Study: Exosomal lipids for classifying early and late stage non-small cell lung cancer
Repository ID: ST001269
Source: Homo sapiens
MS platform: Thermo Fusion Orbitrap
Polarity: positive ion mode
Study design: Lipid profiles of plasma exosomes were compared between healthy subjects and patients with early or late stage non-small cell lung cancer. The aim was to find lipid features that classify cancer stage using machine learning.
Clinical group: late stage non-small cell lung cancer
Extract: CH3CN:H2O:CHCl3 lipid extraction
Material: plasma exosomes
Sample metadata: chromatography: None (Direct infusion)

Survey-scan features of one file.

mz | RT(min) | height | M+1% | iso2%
533.842 | 7.62 | 1.3e5 | - | -
813.620 | 7.71 | 5.7e5 | - | -
853.805 | 7.71 | 3.9e5 | - | -
737.815 | 7.71 | 2.4e5 | - | -
943.112 | 7.71 | 1.8e5 | - | -
924.801 | 7.80 | 1.2e6 | - | -
538.162 | 7.80 | 1.4e5 | - | -
446.120 | 7.89 | 1.4e5 | - | -
903.820 | 7.97 | 3.4e6 | - | -
855.741 | 7.97 | 6.0e5 | - | -
665.606 | 7.97 | 1.6e5 | - | -
1317.219 | 7.97 | 1.5e5 | - | -
546.863 | 8.15 | 2.2e5 | - | -
590.392 | 8.24 | 7.6e5 | - | -
836.616 | 8.24 | 3.8e5 | - | -
414.321 | 8.24 | 1.5e5 | - | -
236.173 | 8.24 | 1.4e5 | - | -
810.601 | 8.33 | 6.7e6 | - | -
761.588 | 8.33 | 2.5e6 | - | -
785.588 | 8.33 | 1.7e6 | - | -
808.585 | 8.33 | 1.6e6 | - | -
789.619 | 8.33 | 4.8e5 | - | -
766.505 | 8.33 | 3.6e5 | - | -
173.449 | 8.33 | 3.3e5 | - | -
696.438 | 8.33 | 2.0e5 | - | -
480.573 | 8.33 | 1.8e5 | - | -
814.624 | 8.33 | 1.7e5 | - | -
872.539 | 8.33 | 1.5e5 | - | -
472.275 | 8.33 | 1.4e5 | - | -
686.439 | 8.33 | 1.4e5 | - | -
333.283 | 8.33 | 1.3e5 | - | -
517.349 | 8.42 | 2.7e5 | - | -
737.546 | 8.42 | 2.2e5 | - | -
904.845 | 8.42 | 1.7e5 | - | -
491.830 | 8.42 | 1.3e5 | - | -
538.162 | 8.60 | 1.4e5 | - | -
815.700 | 8.69 | 2.3e5 | - | -
524.361 | 8.69 | 1.7e5 | - | -
502.837 | 8.69 | 1.7e5 | - | -
555.855 | 8.69 | 1.7e5 | - | -
